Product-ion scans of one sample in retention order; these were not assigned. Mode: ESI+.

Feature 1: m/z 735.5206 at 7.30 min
735.5181 = 100 | 630.7870 = 17 | 319.9097 = 16 | 733.7853 = 16 | 206.7857 = 15 | 362.7646 = 14 | 294.2247 = 14 | 422.3055 = 14 | 470.8115 = 14 | 306.8841 = 14 | 558.3110 = 13 | 731.7057 = 13 | 465.2140 = 13 | 692.4183 = 13 | 314.8322 = 12 | 444.8741 = 12 | 649.4307 = 12 | 256.9939 = 11 | 324.8054 = 11 | 496.8581 = 11 | 619.3273 = 11 | 337.1048 = 11

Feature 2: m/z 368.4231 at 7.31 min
368.4259 = 100 | 328.1641 = 17 | 305.2230 = 15 | 325.3434 = 13 | 350.2656 = 13 | 324.3282 = 13 | 116.8426 = 11 | 325.3147 = 11 | 295.1368 = 10 | 356.1457 = 8 | 262.1404 = 3

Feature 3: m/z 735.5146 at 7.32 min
735.5122 = 100 | 405.2173 = 37 | 196.0833 = 36 | 184.8931 = 34 | 359.8438 = 33 | 320.8571 = 32 | 518.7391 = 32 | 709.6602 = 30 | 662.8307 = 30 | 117.0923 = 27 | 399.2138 = 27 | 456.8250 = 27 | 549.1591 = 27 | 363.2873 = 27 | 554.3953 = 27 | 650.4426 = 27 | 227.2097 = 26 | 284.8504 = 26 | 587.3809 = 26 | 649.4937 = 26 | 733.5615 = 26 | 541.7172 = 24

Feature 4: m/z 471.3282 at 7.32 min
471.3315 = 100 | 134.9976 = 49 | 109.0012 = 47 | 128.1400 = 43 | 287.2438 = 42 | 172.1250 = 41 | 125.1343 = 39 | 197.9634 = 38 | 116.0500 = 37 | 278.1451 = 37 | 317.7097 = 36 | 200.9514 = 32 | 132.9840 = 31 | 336.8050 = 30 | 393.2000 = 26 | 468.3571 = 26 | 286.1284 = 25 | 260.2072 = 21 | 265.9664 = 17 | 162.9041 = 14 | 469.2966 = 12

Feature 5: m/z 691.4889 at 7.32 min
691.4980 = 100 | 605.4180 = 31 | 252.8942 = 17 | 338.0334 = 16 | 311.3139 = 16 | 128.1423 = 15 | 371.2442 = 15 | 527.4518 = 14 | 604.8306 = 14 | 329.8283 = 14 | 128.9479 = 14 | 335.1815 = 13 | 220.9353 = 13 | 226.9547 = 13 | 194.1150 = 12 | 381.3402 = 12 | 184.8904 = 12 | 278.2115 = 12 | 607.4375 = 12 | 233.1340 = 12 | 417.2568 = 12 | 689.3783 = 11

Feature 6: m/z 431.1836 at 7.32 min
311.2946 = 100 | 210.0982 = 35 | 211.0953 = 31 | 428.3021 = 31 | 429.3206 = 30 | 252.7898 = 27 | 312.2857 = 26 | 119.8456 = 25 | 354.2027 = 19 | 310.1490 = 15 | 312.1748 = 15 | 122.9729 = 8

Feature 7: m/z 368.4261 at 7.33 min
368.4255 = 100 | 149.1127 = 12 | 351.1937 = 12 | 230.9964 = 11 | 250.9608 = 10 | 283.2570 = 10 | 349.3535 = 9 | 248.8590 = 8 | 282.2731 = 8 | 283.1197 = 8 | 285.0117 = 8 | 326.1696 = 8 | 339.4107 = 7 | 366.4051 = 6 | 366.1042 = 4 | 268.9839 = 3

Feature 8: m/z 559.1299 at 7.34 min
559.1365 = 100 | 184.8875 = 69 | 259.8926 = 63 | 175.0467 = 58 | 174.0869 = 56 | 556.3419 = 53 | 557.4296 = 53 | 392.9711 = 49 | 226.9547 = 46 | 302.0565 = 46 | 505.4660 = 46 | 99.0430 = 45 | 310.3103 = 45 | 224.0585 = 43 | 158.9628 = 42 | 275.1096 = 42 | 341.3275 = 42 | 400.2643 = 42 | 265.0940 = 40 | 370.8378 = 40 | 405.1291 = 40 | 378.1985 = 37

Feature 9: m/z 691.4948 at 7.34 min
691.4943 = 100 | 547.4067 = 25 | 311.2982 = 25 | 543.5345 = 24 | 473.3670 = 23 | 341.1878 = 23 | 330.2514 = 22 | 515.1460 = 22 | 325.2644 = 22 | 637.3117 = 21 | 192.0104 = 21 | 547.2670 = 19 | 495.7138 = 19 | 553.3929 = 19 | 649.4227 = 19 | 564.7863 = 18 | 515.2635 = 17 | 280.1470 = 16 | 356.1795 = 16 | 404.1762 = 16 | 646.4639 = 16 | 689.5037 = 15

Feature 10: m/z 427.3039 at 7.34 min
427.3030 = 100 | 425.2840 = 30 | 289.1630 = 26 | 189.0133 = 25 | 352.2239 = 23 | 311.2896 = 21 | 216.0867 = 21 | 340.2509 = 21 | 309.2944 = 20 | 285.9365 = 20 | 288.9702 = 19 | 184.8936 = 18 | 107.1390 = 16 | 168.1483 = 16 | 219.9306 = 16 | 409.3746 = 13 | 422.0108 = 11 | 385.1821 = 7 | 312.3050 = 7 | 247.9525 = 3

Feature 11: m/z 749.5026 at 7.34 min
709.3767 = 100 | 711.3750 = 75 | 710.3876 = 74 | 749.5040 = 67 | 269.1079 = 28 | 299.0373 = 26 | 582.2981 = 24 | 187.0891 = 23 | 505.2020 = 22 | 414.7643 = 21 | 694.3524 = 21 | 325.2142 = 20 | 696.3408 = 20 | 175.0362 = 19 | 693.3504 = 19 | 153.1277 = 18 | 255.7127 = 18 | 746.2430 = 18 | 140.9542 = 18 | 148.1154 = 18 | 240.9200 = 18 | 666.4430 = 18

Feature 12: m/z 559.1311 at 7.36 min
559.1375 = 100 | 184.8892 = 67 | 270.2098 = 65 | 266.0966 = 52 | 503.3568 = 50 | 439.2711 = 48 | 557.3950 = 48 | 229.2185 = 47 | 193.0546 = 44 | 343.7260 = 44 | 355.0390 = 44 | 391.2808 = 44 | 410.0963 = 44 | 439.3378 = 43 | 251.0464 = 42 | 492.1845 = 42 | 556.4835 = 41 | 133.0863 = 40 | 263.8676 = 39 | 281.2946 = 39 | 551.2888 = 39 | 177.0461 = 38

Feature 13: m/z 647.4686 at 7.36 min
647.4704 = 100 | 580.8303 = 9 | 175.0365 = 8 | 615.3716 = 8 | 167.9937 = 8 | 408.4093 = 8 | 258.8128 = 7 | 324.1531 = 7 | 590.9664 = 7 | 463.3746 = 7 | 502.3705 = 7 | 464.0560 = 7 | 543.4704 = 6 | 227.9817 = 6 | 477.2600 = 6 | 645.4886 = 6 | 226.9493 = 6 | 200.9433 = 6 | 337.2367 = 6 | 365.1039 = 6 | 265.9571 = 6 | 294.9082 = 6

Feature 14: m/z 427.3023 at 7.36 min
427.3012 = 100 | 311.3009 = 64 | 222.9698 = 56 | 327.7825 = 54 | 410.4471 = 50 | 133.0622 = 49 | 191.0686 = 43 | 309.2738 = 41 | 137.9530 = 40 | 161.1108 = 40 | 294.0065 = 40 | 411.2983 = 40 | 425.2969 = 40 | 287.1295 = 38 | 121.9643 = 36 | 388.0983 = 30 | 210.0991 = 18

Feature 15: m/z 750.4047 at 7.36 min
709.3831 = 100 | 711.3823 = 51 | 710.3909 = 38 | 712.3647 = 20 | 282.9527 = 18 | 447.1485 = 18 | 695.3478 = 18 | 297.1059 = 18 | 496.7697 = 18 | 710.4993 = 18 | 388.8515 = 17 | 693.3597 = 17 | 362.9507 = 17 | 245.0685 = 16 | 184.8819 = 15 | 714.8189 = 15 | 227.0210 = 15 | 454.3065 = 15 | 714.5955 = 15 | 181.0837 = 14 | 315.0656 = 14 | 370.1948 = 14

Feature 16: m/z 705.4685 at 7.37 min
703.4872 = 100 | 437.9081 = 70 | 416.9363 = 68 | 562.9675 = 68 | 397.1849 = 66 | 225.2043 = 64 | 622.0997 = 64 | 334.8505 = 59 | 184.9042 = 57 | 351.2539 = 57 | 156.9493 = 54 | 463.2589 = 54 | 194.1291 = 53 | 580.0198 = 51 | 213.2467 = 49 | 240.8493 = 49 | 242.8427 = 49 | 284.8173 = 49 | 350.8698 = 49 | 533.7656 = 49 | 647.2698 = 49 | 192.1128 = 47

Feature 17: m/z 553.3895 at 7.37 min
550.6334 = 100 | 384.8117 = 47 | 551.3521 = 47 | 299.3579 = 41 | 107.9628 = 38 | 365.8991 = 38 | 129.9445 = 35 | 225.0401 = 35 | 248.9195 = 35 | 296.9008 = 35 | 314.1830 = 35 | 530.3454 = 34 | 313.2065 = 33 | 117.9620 = 32 | 177.1176 = 31 | 301.2135 = 31 | 370.3211 = 31 | 551.6175 = 30 | 115.9644 = 28 | 208.0672 = 28 | 392.2421 = 28 | 402.2664 = 28

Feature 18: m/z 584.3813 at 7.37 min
584.3858 = 100 | 560.2413 = 39 | 283.2441 = 31 | 581.3683 = 31 | 135.0440 = 30 | 199.1697 = 30 | 120.0987 = 29 | 299.2443 = 29 | 121.0998 = 28 | 282.2784 = 28 | 565.4921 = 27 | 573.5430 = 27 | 581.4204 = 27 | 153.0934 = 27 | 183.1007 = 27 | 422.2731 = 26 | 582.3950 = 26 | 164.0725 = 25 | 278.1389 = 25 | 271.1758 = 24 | 333.2717 = 23 | 158.9555 = 22

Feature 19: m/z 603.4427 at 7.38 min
603.4431 = 100 | 517.3744 = 10 | 246.1538 = 7 | 247.1572 = 7 | 129.0587 = 6 | 265.1038 = 6 | 121.0690 = 6 | 599.4196 = 6 | 261.1328 = 5 | 147.0758 = 5 | 229.1218 = 5 | 260.2715 = 5 | 287.1192 = 5 | 370.1829 = 5 | 430.4097 = 5 | 596.8592 = 5 | 148.0913 = 5 | 185.1152 = 5 | 601.3965 = 5 | 131.0129 = 5 | 306.9049 = 5 | 441.1833 = 5

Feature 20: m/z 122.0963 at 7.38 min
106.0643 = 100 | 107.0718 = 91 | 122.0939 = 55 | 108.0826 = 27

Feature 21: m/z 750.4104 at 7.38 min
709.3824 = 100 | 710.3834 = 75 | 711.3762 = 57 | 184.8960 = 25 | 712.4130 = 24 | 317.0681 = 23 | 129.0520 = 22 | 447.1691 = 22 | 465.0423 = 20 | 710.5676 = 20 | 712.3762 = 19 | 219.0962 = 19 | 331.1455 = 19 | 332.1605 = 19 | 456.8380 = 19 | 367.2478 = 18 | 216.9274 = 18 | 420.1976 = 18 | 433.1283 = 18 | 637.2568 = 18 | 710.2015 = 18 | 656.3240 = 18

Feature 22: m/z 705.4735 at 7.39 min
705.4728 = 100 | 140.1096 = 33 | 278.0191 = 26 | 294.8806 = 21 | 192.0657 = 20 | 111.0472 = 20 | 311.2917 = 19 | 359.1609 = 19 | 407.9625 = 19 | 129.9875 = 18 | 436.7173 = 18 | 689.2271 = 17 | 431.2690 = 17 | 444.7607 = 17 | 699.6908 = 17 | 317.1283 = 16 | 418.7831 = 15 | 483.8077 = 15 | 600.6092 = 15 | 128.9502 = 14 | 514.3470 = 14 | 407.8098 = 14

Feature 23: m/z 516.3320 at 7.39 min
248.1276 = 100 | 175.9565 = 55 | 137.0636 = 53 | 149.1346 = 52 | 107.9709 = 51 | 140.1567 = 46 | 271.8512 = 43 | 445.9956 = 43 | 402.7252 = 42 | 181.8933 = 41 | 514.4283 = 41 | 121.0646 = 40 | 183.1733 = 40 | 202.1219 = 40 | 197.9747 = 39 | 220.1344 = 39 | 249.1324 = 39 | 315.1571 = 39 | 317.1779 = 38 | 466.9456 = 38 | 166.0567 = 37 | 192.9549 = 37

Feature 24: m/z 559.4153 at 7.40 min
559.4210 = 100 | 161.0221 = 15 | 132.0834 = 14 | 380.1207 = 14 | 133.0918 = 13 | 239.0884 = 12 | 308.7065 = 12 | 466.9152 = 12 | 184.8887 = 11 | 205.1602 = 11 | 344.9040 = 11 | 453.0424 = 11 | 529.1214 = 11 | 175.1362 = 10 | 525.2644 = 10 | 525.8347 = 10 | 341.2466 = 10 | 327.8035 = 10 | 501.3753 = 10 | 476.4681 = 9 | 226.9397 = 9 | 283.0025 = 9

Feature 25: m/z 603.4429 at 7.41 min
603.4471 = 100 | 562.3838 = 19 | 483.3703 = 18 | 547.3554 = 18 | 484.5788 = 17 | 218.0426 = 16 | 142.9961 = 16 | 371.1641 = 15 | 247.1507 = 15 | 398.2599 = 14 | 405.3093 = 14 | 601.3383 = 14 | 133.0987 = 13 | 228.1387 = 13 | 599.4581 = 13 | 370.2094 = 13 | 184.8877 = 12 | 221.9719 = 12 | 265.9793 = 12 | 218.1543 = 12 | 246.1411 = 12 | 321.2458 = 12

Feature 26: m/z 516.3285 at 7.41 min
248.1294 = 100 | 202.1194 = 70 | 513.6111 = 58 | 404.2119 = 54 | 161.1080 = 50 | 301.2095 = 50 | 370.1750 = 46 | 151.1441 = 42 | 154.1416 = 42 | 383.2041 = 42 | 121.0645 = 41 | 249.1385 = 41 | 393.2551 = 41 | 155.0523 = 40 | 193.1151 = 40 | 202.0844 = 40 | 227.0686 = 40 | 333.1876 = 40 | 175.1125 = 38 | 184.8931 = 38 | 243.0191 = 38 | 358.1542 = 38

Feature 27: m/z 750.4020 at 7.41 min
709.3763 = 100 | 711.3854 = 100 | 710.3783 = 93 | 712.3896 = 65 | 231.2294 = 28 | 693.3631 = 26 | 109.9675 = 23 | 521.2241 = 22 | 631.4332 = 22 | 417.7570 = 21 | 154.9904 = 20 | 465.8019 = 20 | 694.3326 = 20 | 184.8904 = 19 | 635.6044 = 19 | 431.1240 = 19 | 695.3484 = 19 | 707.4561 = 19 | 411.8629 = 18 | 694.3729 = 18 | 299.0407 = 17 | 477.1679 = 17

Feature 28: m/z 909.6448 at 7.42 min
909.6475 = 100 | 880.6805 = 19 | 301.2130 = 17 | 512.8536 = 17 | 226.9637 = 16 | 434.8597 = 15 | 422.2192 = 14 | 575.8227 = 13 | 135.0022 = 12 | 437.1996 = 12 | 520.4675 = 12 | 158.9653 = 11 | 447.7792 = 11 | 476.1988 = 11 | 518.7526 = 11 | 717.0438 = 11 | 493.9648 = 11 | 652.6931 = 11 | 833.7520 = 11 | 346.7987 = 10 | 554.2405 = 10 | 653.0745 = 10

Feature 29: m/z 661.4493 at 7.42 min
661.4489 = 100 | 447.3511 = 37 | 252.8788 = 29 | 443.2673 = 29 | 463.2667 = 29 | 382.9899 = 29 | 301.1957 = 27 | 311.2892 = 27 | 389.1689 = 27 | 658.4005 = 27 | 564.9564 = 26 | 628.9282 = 26 | 445.3188 = 25 | 505.3540 = 25 | 320.8720 = 24 | 559.3268 = 23 | 628.3920 = 23 | 184.8790 = 22 | 519.8411 = 22 | 362.8591 = 21 | 566.7556 = 21 | 256.8693 = 21

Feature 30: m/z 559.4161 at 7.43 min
559.4214 = 100 | 441.2685 = 14 | 278.0555 = 12 | 301.8456 = 12 | 495.5100 = 11 | 557.4104 = 11 | 452.2930 = 11 | 457.3058 = 10 | 507.4144 = 10 | 333.1949 = 10 | 203.0674 = 10 | 252.8974 = 10 | 427.0179 = 10 | 216.8305 = 9 | 142.9414 = 9 | 251.0838 = 9 | 501.2908 = 9 | 282.2831 = 8 | 317.2841 = 8 | 301.2142 = 8 | 517.3212 = 8 | 276.1438 = 8

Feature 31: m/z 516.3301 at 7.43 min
266.1390 = 100 | 516.3255 = 67 | 344.1784 = 66 | 144.8970 = 64 | 135.1202 = 61 | 456.8846 = 60 | 184.8850 = 59 | 230.1116 = 57 | 458.2427 = 55 | 127.0340 = 53 | 259.2353 = 53 | 449.3728 = 53 | 140.1402 = 52 | 346.7914 = 52 | 109.1010 = 49 | 142.9438 = 49 | 239.2393 = 49 | 248.1253 = 48 | 292.0062 = 47 | 513.3903 = 47 | 404.2003 = 46 | 456.2849 = 46

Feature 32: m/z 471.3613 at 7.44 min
471.3630 = 100 | 172.1143 = 43 | 200.8640 = 29 | 116.0522 = 28 | 468.3658 = 22 | 110.0302 = 20 | 297.2846 = 18 | 258.1309 = 18 | 375.1893 = 18 | 469.3139 = 18 | 234.1562 = 17 | 123.0789 = 17 | 149.0908 = 16 | 469.3879 = 16 | 368.3507 = 15 | 427.2441 = 15 | 284.8135 = 15 | 369.2107 = 13 | 401.2406 = 12 | 363.1398 = 12 | 184.8904 = 9 | 404.0642 = 3

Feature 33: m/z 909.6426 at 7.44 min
909.6422 = 100 | 164.8099 = 34 | 202.8661 = 33 | 341.3275 = 31 | 324.1526 = 30 | 210.1046 = 28 | 480.1945 = 26 | 535.3203 = 25 | 677.1991 = 25 | 901.2358 = 24 | 255.2292 = 21 | 376.3081 = 21 | 385.1816 = 21 | 818.0515 = 21 | 325.1388 = 20 | 370.2096 = 20 | 322.8675 = 19 | 584.0718 = 19 | 327.2525 = 18 | 750.5118 = 18 | 639.7208 = 18 | 283.2537 = 17

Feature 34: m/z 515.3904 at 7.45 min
515.3909 = 100 | 309.1300 = 9 | 331.8159 = 8 | 513.4941 = 8 | 404.2099 = 7 | 151.0708 = 7 | 269.2386 = 7 | 191.8588 = 6 | 346.7841 = 6 | 143.0152 = 6 | 202.1156 = 6 | 283.7900 = 6 | 306.2079 = 6 | 461.2599 = 6 | 101.0677 = 5 | 193.1263 = 5 | 242.2503 = 5 | 512.2906 = 5 | 184.8851 = 5 | 280.8438 = 5 | 481.3597 = 5 | 383.2628 = 5

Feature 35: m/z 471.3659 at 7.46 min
471.3649 = 100 | 172.1197 = 12 | 114.9292 = 10 | 116.0512 = 9 | 128.1401 = 8 | 173.1176 = 8 | 129.9852 = 8 | 306.1069 = 8 | 188.9969 = 8 | 182.9013 = 7 | 412.8331 = 7 | 111.0283 = 7 | 250.0568 = 7 | 341.3129 = 7 | 118.0462 = 7 | 123.1231 = 6 | 120.9880 = 6 | 173.9740 = 6 | 300.1467 = 6 | 224.8905 = 6 | 156.9541 = 5 | 362.1961 = 5

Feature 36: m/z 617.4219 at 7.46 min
617.4262 = 100 | 305.3065 = 84 | 408.1956 = 82 | 143.0009 = 69 | 167.1459 = 67 | 426.7959 = 67 | 217.0446 = 63 | 357.1456 = 63 | 227.8822 = 60 | 610.9156 = 60 | 428.2239 = 55 | 579.1710 = 55 | 407.3114 = 51 | 151.0830 = 49 | 157.0867 = 49 | 352.7098 = 49 | 541.0226 = 49 | 615.5437 = 46 | 440.5103 = 45 | 257.9104 = 43 | 342.8148 = 43 | 402.2060 = 43

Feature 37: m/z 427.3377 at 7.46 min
107.9688 = 100 | 171.0071 = 96 | 95.0822 = 80 | 311.2915 = 75 | 98.1063 = 71 | 226.9278 = 60 | 328.2327 = 56 | 247.0163 = 53 | 261.1364 = 53 | 318.1605 = 53 | 379.2366 = 51 | 239.0916 = 45 | 182.8905 = 40 | 237.1260 = 25 | 280.6937 = 22 | 325.3112 = 13

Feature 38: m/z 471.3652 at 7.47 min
471.3634 = 100 | 116.0525 = 11 | 117.0449 = 7 | 201.0474 = 6 | 286.1957 = 6 | 315.0227 = 6 | 151.0634 = 6 | 172.1215 = 6 | 199.2172 = 6 | 468.4433 = 5 | 262.1275 = 5 | 347.1844 = 5 | 200.9543 = 5 | 362.2339 = 5 | 266.1288 = 5 | 129.9851 = 4 | 373.1719 = 4 | 135.1502 = 4 | 203.1781 = 4 | 299.1475 = 4 | 265.0389 = 4 | 173.1114 = 4

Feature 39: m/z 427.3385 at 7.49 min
427.3389 = 100 | 386.8793 = 9 | 102.0385 = 9 | 273.0403 = 9 | 385.9091 = 9 | 243.0746 = 8 | 227.0147 = 8 | 317.1317 = 7 | 190.7741 = 7 | 199.0262 = 7 | 365.7844 = 7 | 357.1418 = 6 | 365.2707 = 6 | 311.2928 = 5 | 121.9355 = 5 | 407.4600 = 4 | 292.0708 = 4 | 389.2053 = 3 | 309.2699 = 3 | 420.3320 = 3 | 320.1908 = 2 | 363.1398 = 2

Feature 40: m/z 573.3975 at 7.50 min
573.3921 = 100 | 555.4597 = 22 | 456.2338 = 21 | 293.1433 = 21 | 370.1061 = 21 | 399.1820 = 19 | 468.3313 = 19 | 283.2586 = 19 | 184.8850 = 18 | 243.0067 = 17 | 312.2944 = 17 | 373.0488 = 17 | 571.3910 = 16 | 571.5705 = 16 | 269.8758 = 16 | 286.8358 = 16 | 250.1732 = 15 | 455.4010 = 15 | 133.9704 = 14 | 528.3847 = 14 | 125.0564 = 13 | 282.2831 = 13

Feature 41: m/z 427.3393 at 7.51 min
427.3413 = 100 | 129.9852 = 13 | 183.1032 = 11 | 184.8905 = 11 | 358.1695 = 10 | 254.9940 = 10 | 311.2925 = 10 | 226.9518 = 9 | 151.1491 = 9 | 275.9257 = 9 | 425.2800 = 9 | 297.0445 = 8 | 385.1783 = 8 | 187.1109 = 7 | 141.0488 = 6 | 301.1268 = 6 | 311.2578 = 5 | 392.4111 = 4 | 240.1021 = 4

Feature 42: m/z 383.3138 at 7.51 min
383.3122 = 100 | 379.1243 = 32 | 129.1447 = 31 | 111.0765 = 29 | 184.8959 = 26 | 98.0452 = 25 | 325.3220 = 24 | 316.1331 = 23 | 325.2322 = 21 | 239.1557 = 20 | 264.7053 = 19 | 362.8934 = 19 | 354.0343 = 13 | 290.1353 = 3

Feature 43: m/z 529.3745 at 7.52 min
529.3715 = 100 | 257.1023 = 15 | 346.8100 = 15 | 355.1399 = 14 | 353.1959 = 14 | 123.1142 = 14 | 301.2159 = 14 | 310.8330 = 13 | 432.0712 = 13 | 226.9638 = 12 | 358.1845 = 12 | 526.3098 = 12 | 187.1626 = 11 | 464.3686 = 11 | 466.1760 = 11 | 146.9117 = 11 | 305.1501 = 10 | 520.0093 = 9 | 433.3671 = 9 | 527.3468 = 8 | 198.9701 = 8 | 336.1224 = 8

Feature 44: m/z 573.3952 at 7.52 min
573.3915 = 100 | 422.8700 = 37 | 541.3514 = 37 | 396.0627 = 35 | 200.8669 = 34 | 184.8976 = 32 | 311.2894 = 32 | 394.9939 = 32 | 133.9682 = 31 | 506.7378 = 31 | 245.8884 = 30 | 389.3536 = 30 | 570.3342 = 30 | 166.9761 = 29 | 342.2107 = 28 | 504.4867 = 27 | 571.4422 = 27 | 308.7802 = 26 | 489.3401 = 26 | 119.9612 = 25 | 286.8528 = 25 | 556.3467 = 23

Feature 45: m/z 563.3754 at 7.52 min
561.4037 = 100 | 282.2776 = 54 | 563.3782 = 51 | 231.0661 = 39 | 354.1391 = 39 | 104.9888 = 36 | 165.1170 = 32 | 282.3167 = 30 | 372.1807 = 30 | 514.9565 = 29 | 532.4324 = 29 | 346.8102 = 27 | 499.9994 = 26 | 263.0887 = 25 | 156.9541 = 24 | 207.1092 = 24 | 381.1693 = 24 | 226.9518 = 23 | 233.1189 = 19 | 277.1370 = 19 | 281.3076 = 19 | 560.2548 = 10

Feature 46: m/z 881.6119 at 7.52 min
881.6160 = 100 | 298.2704 = 46 | 219.1226 = 45 | 473.1766 = 42 | 385.3424 = 39 | 471.0921 = 38 | 189.0598 = 34 | 217.1003 = 34 | 158.9779 = 34 | 565.1413 = 34 | 339.0479 = 33 | 159.0984 = 32 | 243.9540 = 31 | 473.1127 = 31 | 604.2534 = 31 | 385.1862 = 30 | 660.3378 = 30 | 610.1042 = 30 | 472.8304 = 29 | 709.3371 = 28 | 572.6847 = 27 | 440.3182 = 27

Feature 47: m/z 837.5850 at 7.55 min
837.5857 = 100 | 349.3205 = 25 | 508.4377 = 19 | 635.4095 = 18 | 242.9325 = 18 | 477.3555 = 17 | 233.2011 = 17 | 808.0149 = 16 | 341.1772 = 15 | 669.7362 = 15 | 165.1296 = 15 | 331.1059 = 14 | 418.7874 = 14 | 835.5285 = 14 | 836.0396 = 14 | 515.1376 = 13 | 338.8540 = 13 | 499.3770 = 13 | 717.8550 = 13 | 443.3853 = 12 | 610.4194 = 12 | 226.9567 = 12

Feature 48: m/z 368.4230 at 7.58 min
368.4235 = 100 | 142.1596 = 10 | 184.8850 = 9 | 210.8322 = 9 | 331.9608 = 9 | 265.0162 = 8 | 314.9556 = 8 | 272.8167 = 8 | 128.9592 = 8 | 366.6947 = 8 | 310.1315 = 7 | 188.1960 = 7 | 185.8931 = 7 | 243.9633 = 6 | 297.2674 = 6 | 363.0601 = 6 | 121.0470 = 6 | 324.3103 = 5 | 365.9747 = 5 | 254.1492 = 4 | 233.0915 = 2 | 235.1379 = 2

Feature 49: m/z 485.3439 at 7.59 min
485.3423 = 100 | 262.9530 = 39 | 303.8059 = 36 | 483.3660 = 36 | 457.3611 = 34 | 227.1346 = 31 | 312.1854 = 30 | 482.2727 = 26 | 112.9682 = 24 | 289.0141 = 23 | 323.2037 = 20 | 320.0661 = 17 | 399.6593 = 16 | 208.9464 = 5

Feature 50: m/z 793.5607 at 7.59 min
334.1729 = 100 | 158.9577 = 85 | 491.7600 = 84 | 574.3861 = 74 | 215.0902 = 72 | 269.8562 = 72 | 442.9155 = 72 | 320.8785 = 70 | 307.8329 = 67 | 135.0137 = 66 | 415.9649 = 66 | 381.1031 = 62 | 461.2897 = 62 | 675.7858 = 61 | 229.0946 = 57 | 259.0431 = 57 | 381.1576 = 57 | 505.2736 = 57 | 725.3179 = 57 | 442.7647 = 54 | 362.0407 = 52 | 598.5327 = 52

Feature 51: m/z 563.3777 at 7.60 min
563.3707 = 100 | 200.8668 = 34 | 561.3816 = 31 | 282.8385 = 30 | 282.2898 = 27 | 548.3897 = 26 | 520.5358 = 26 | 560.5083 = 26 | 281.2975 = 25 | 501.7766 = 25 | 542.9686 = 25 | 385.2251 = 24 | 299.3024 = 23 | 532.3495 = 23 | 185.1584 = 23 | 435.2458 = 23 | 382.9666 = 22 | 184.8958 = 21 | 321.1495 = 21 | 488.3366 = 21 | 559.3739 = 20 | 252.8784 = 20

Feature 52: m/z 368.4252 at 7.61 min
368.4249 = 100 | 243.8514 = 17 | 244.0130 = 12 | 146.9936 = 11 | 161.8389 = 11 | 192.1373 = 11 | 324.3285 = 8 | 153.9045 = 8 | 297.2228 = 8 | 325.1424 = 8 | 104.9623 = 7 | 331.2649 = 6 | 108.9181 = 6 | 354.1165 = 6 | 150.1889 = 4 | 321.2066 = 4 | 251.0145 = 3 | 115.9107 = 1

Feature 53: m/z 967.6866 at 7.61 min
967.6964 = 100 | 221.9393 = 24 | 431.1861 = 18 | 577.2087 = 18 | 431.7773 = 17 | 107.9667 = 17 | 535.7440 = 16 | 323.8517 = 15 | 685.4437 = 15 | 184.8823 = 15 | 287.0819 = 15 | 367.8085 = 15 | 521.0944 = 15 | 357.1869 = 14 | 441.2249 = 14 | 226.9487 = 14 | 331.9173 = 14 | 503.0927 = 14 | 964.6717 = 14 | 320.8464 = 13 | 348.1641 = 13 | 131.0516 = 13

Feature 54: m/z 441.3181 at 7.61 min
441.3184 = 100 | 425.1749 = 46 | 200.8724 = 43 | 438.2407 = 43 | 311.2928 = 42 | 311.2401 = 41 | 342.2326 = 41 | 264.0839 = 40 | 439.2190 = 40 | 242.0985 = 39 | 385.1626 = 39 | 359.1343 = 35 | 160.0160 = 34 | 439.5124 = 34 | 372.1997 = 30 | 184.8904 = 25 | 247.1195 = 24

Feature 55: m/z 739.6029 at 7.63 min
381.2973 = 100 | 385.2356 = 22 | 382.3000 = 16 | 737.4997 = 14 | 226.9556 = 14 | 383.3016 = 13 | 378.7948 = 8 | 455.2693 = 8 | 265.7555 = 7 | 287.1154 = 7 | 341.3091 = 7 | 735.9970 = 7 | 735.4841 = 7 | 382.2254 = 6 | 410.1965 = 6 | 252.2110 = 6 | 249.0475 = 6 | 311.2928 = 6 | 307.2605 = 6 | 327.0761 = 6 | 695.4482 = 6 | 325.7528 = 6

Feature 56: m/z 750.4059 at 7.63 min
709.3824 = 100 | 711.3802 = 79 | 710.3784 = 35 | 693.3499 = 24 | 712.3863 = 23 | 695.3625 = 13 | 696.3384 = 11 | 395.2311 = 10 | 184.8887 = 10 | 655.3018 = 10 | 471.1524 = 9 | 254.2570 = 7 | 713.3867 = 7 | 135.1155 = 7 | 411.0273 = 7 | 631.4321 = 7 | 637.2866 = 7 | 447.1520 = 7 | 385.1782 = 6 | 378.3030 = 6 | 571.2422 = 6 | 632.4255 = 6

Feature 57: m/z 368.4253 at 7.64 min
368.4249 = 100 | 184.8836 = 11 | 147.0709 = 10 | 326.1517 = 10 | 252.0245 = 10 | 167.0378 = 9 | 284.3266 = 9 | 324.3246 = 9 | 96.9721 = 8 | 310.1490 = 8 | 366.7938 = 8 | 266.9996 = 7 | 268.2956 = 7 | 196.8951 = 6 | 255.1496 = 6 | 254.2824 = 6 | 327.1949 = 6

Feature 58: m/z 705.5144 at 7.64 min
705.5135 = 100 | 213.1621 = 12 | 226.9520 = 12 | 548.8279 = 12 | 155.0276 = 12 | 299.1853 = 11 | 319.2334 = 11 | 444.1646 = 11 | 669.9575 = 10 | 295.9854 = 10 | 649.7625 = 10 | 701.9719 = 10 | 558.4893 = 10 | 284.3032 = 10 | 336.0092 = 10 | 647.3853 = 10 | 340.3097 = 9 | 703.0481 = 9 | 256.0565 = 9 | 424.3733 = 9 | 671.4208 = 9 | 282.1360 = 9

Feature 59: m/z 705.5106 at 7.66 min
705.5142 = 100 | 226.9523 = 18 | 344.1168 = 11 | 158.9553 = 10 | 300.1674 = 10 | 230.9299 = 10 | 263.8672 = 10 | 670.3847 = 10 | 371.1623 = 10 | 540.2358 = 10 | 581.4964 = 10 | 391.9538 = 10 | 256.1266 = 9 | 702.4067 = 9 | 176.9902 = 9 | 219.1020 = 9 | 309.2769 = 9 | 253.8827 = 9 | 385.1666 = 9 | 534.3583 = 9 | 647.3550 = 9 | 640.4359 = 9

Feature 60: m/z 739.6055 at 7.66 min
381.2957 = 100 | 737.5036 = 75 | 385.2392 = 73 | 386.2399 = 41 | 211.0924 = 34 | 737.3610 = 34 | 341.3165 = 33 | 158.9603 = 32 | 226.0591 = 32 | 382.3091 = 31 | 302.2399 = 31 | 348.2607 = 30 | 414.9143 = 29 | 116.8512 = 28 | 276.8355 = 28 | 245.1336 = 27 | 273.0140 = 26 | 284.1354 = 26 | 342.8479 = 26 | 699.9644 = 26 | 263.0402 = 24 | 364.2862 = 24

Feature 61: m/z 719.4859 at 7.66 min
719.4920 = 100 | 249.2046 = 39 | 624.7277 = 35 | 294.1973 = 34 | 317.1565 = 34 | 354.8923 = 33 | 370.7306 = 33 | 717.3420 = 30 | 175.0336 = 30 | 574.4530 = 29 | 598.2894 = 29 | 295.2326 = 29 | 339.1028 = 29 | 385.2525 = 29 | 670.5754 = 28 | 310.2087 = 27 | 107.9647 = 27 | 527.3833 = 26 | 361.2005 = 26 | 715.6590 = 26 | 516.3439 = 25 | 361.3329 = 24

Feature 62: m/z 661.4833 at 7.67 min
661.4855 = 100 | 184.8908 = 11 | 381.1965 = 11 | 659.4730 = 9 | 381.2920 = 8 | 360.7430 = 7 | 151.0732 = 7 | 302.2191 = 7 | 533.5029 = 7 | 551.3067 = 7 | 659.3714 = 6 | 328.1966 = 6 | 347.7669 = 6 | 602.4199 = 6 | 265.1135 = 6 | 559.3693 = 6 | 600.4578 = 6 | 212.1434 = 5 | 259.9216 = 5 | 341.1695 = 5 | 389.2357 = 5 | 487.3212 = 5

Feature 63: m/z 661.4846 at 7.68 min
661.4866 = 100 | 184.8870 = 14 | 470.2802 = 9 | 385.1705 = 9 | 128.8462 = 9 | 504.7548 = 9 | 165.0911 = 8 | 245.1523 = 8 | 354.3376 = 7 | 374.1684 = 7 | 320.8607 = 7 | 447.2700 = 7 | 146.9116 = 7 | 445.2854 = 7 | 659.5870 = 7 | 250.8884 = 7 | 278.1717 = 7 | 514.3559 = 7 | 415.2996 = 6 | 396.3518 = 6 | 538.6364 = 6 | 365.2707 = 6

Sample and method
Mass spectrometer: maXis
Study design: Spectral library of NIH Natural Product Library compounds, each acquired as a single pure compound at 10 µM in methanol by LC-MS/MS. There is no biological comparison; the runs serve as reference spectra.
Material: natural product library compound MLS000697730
Method: Bruker maXis qTOF, positive ESI, C18 reversed phase LC-MS/MS
Run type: standard
Dataset: NIH Natural Products Library
